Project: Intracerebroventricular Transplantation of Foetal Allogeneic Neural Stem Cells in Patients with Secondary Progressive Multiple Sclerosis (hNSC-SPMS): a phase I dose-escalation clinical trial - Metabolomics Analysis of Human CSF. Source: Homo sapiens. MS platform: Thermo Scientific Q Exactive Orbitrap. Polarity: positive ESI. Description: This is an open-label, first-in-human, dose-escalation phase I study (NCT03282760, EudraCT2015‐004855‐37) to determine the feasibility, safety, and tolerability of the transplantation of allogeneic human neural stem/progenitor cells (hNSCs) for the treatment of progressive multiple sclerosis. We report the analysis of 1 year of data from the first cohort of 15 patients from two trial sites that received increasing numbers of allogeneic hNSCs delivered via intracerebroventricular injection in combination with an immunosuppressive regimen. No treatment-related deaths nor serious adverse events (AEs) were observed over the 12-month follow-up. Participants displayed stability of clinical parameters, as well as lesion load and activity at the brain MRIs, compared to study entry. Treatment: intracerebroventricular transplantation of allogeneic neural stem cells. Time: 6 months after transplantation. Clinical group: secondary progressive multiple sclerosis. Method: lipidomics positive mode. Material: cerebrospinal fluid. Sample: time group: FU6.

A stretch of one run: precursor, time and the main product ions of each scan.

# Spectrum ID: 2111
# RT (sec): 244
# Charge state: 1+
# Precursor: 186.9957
mass/charge;Abund
104.993;1000
163.977;1000
113.697;347
58.329;341
87.271;315
END

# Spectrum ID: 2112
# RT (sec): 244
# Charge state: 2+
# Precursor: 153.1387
mass/charge;Abund
153.139;1000
124.100;39
83.061;20
59.061;14
123.509;13
104.905;12
120.420;11
55.123;10
102.965;10
63.091;9
58.658;9
END

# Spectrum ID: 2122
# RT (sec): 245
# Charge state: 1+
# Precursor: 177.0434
mass/charge;Abund
75.967;1000
143.036;937
52.058;917
89.910;790
END

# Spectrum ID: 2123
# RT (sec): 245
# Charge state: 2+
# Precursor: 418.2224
mass/charge;Abund
191.107;1000
209.117;517
135.081;509
117.055;187
173.096;136
248.762;84
161.095;78
232.550;75
349.446;61
78.908;60
289.409;60
55.410;56
89.710;56
87.177;56
55.962;55
98.310;55
END

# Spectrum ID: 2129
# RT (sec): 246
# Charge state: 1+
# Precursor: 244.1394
mass/charge;Abund
119.019;1000
161.066;882
179.076;644
137.029;632
142.035;515
160.046;243
101.009;128
190.223;64
167.213;57
END

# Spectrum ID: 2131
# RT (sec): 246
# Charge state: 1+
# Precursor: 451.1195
mass/charge;Abund
420.089;1000
398.768;857
263.324;847
53.015;838
438.310;831
63.051;815
61.897;706
END

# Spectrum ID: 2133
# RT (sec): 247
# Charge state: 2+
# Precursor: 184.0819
mass/charge;Abund
119.019;1000
137.029;533
142.034;381
160.046;175
161.066;148
179.077;77
101.009;73
82.504;71
142.024;70
101.447;69
143.978;64
73.701;63
100.113;63
125.683;63
71.086;55
53.105;53
79.207;52
56.148;51
END

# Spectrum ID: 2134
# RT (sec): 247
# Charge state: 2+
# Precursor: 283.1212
mass/charge;Abund
225.043;1000
223.063;571
227.022;131
102.089;61
74.817;54
209.814;54
194.864;52
196.249;52
91.120;50
115.798;47
57.194;47
97.937;46
56.693;44
55.385;44
56.389;43
END

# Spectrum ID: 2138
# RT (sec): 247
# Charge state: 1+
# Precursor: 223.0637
mass/charge;Abund
223.064;1000
111.772;248
109.443;226
84.022;198
63.277;195
107.268;194
56.793;184
52.047;172
END

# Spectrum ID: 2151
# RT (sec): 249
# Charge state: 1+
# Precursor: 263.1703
mass/charge;Abund
119.019;1000
161.066;978
179.076;725
137.030;606
161.040;249
179.052;156
160.046;101
101.010;80
155.018;51
203.111;49
67.029;44
51.905;31
END

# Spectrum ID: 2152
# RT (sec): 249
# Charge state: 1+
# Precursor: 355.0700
mass/charge;Abund
91.058;1000
355.073;281
285.009;268
87.073;173
END

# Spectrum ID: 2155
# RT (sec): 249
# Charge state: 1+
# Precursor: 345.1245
mass/charge;Abund
261.031;1000
285.297;215
245.267;142
100.022;136
243.165;131
69.002;100
END
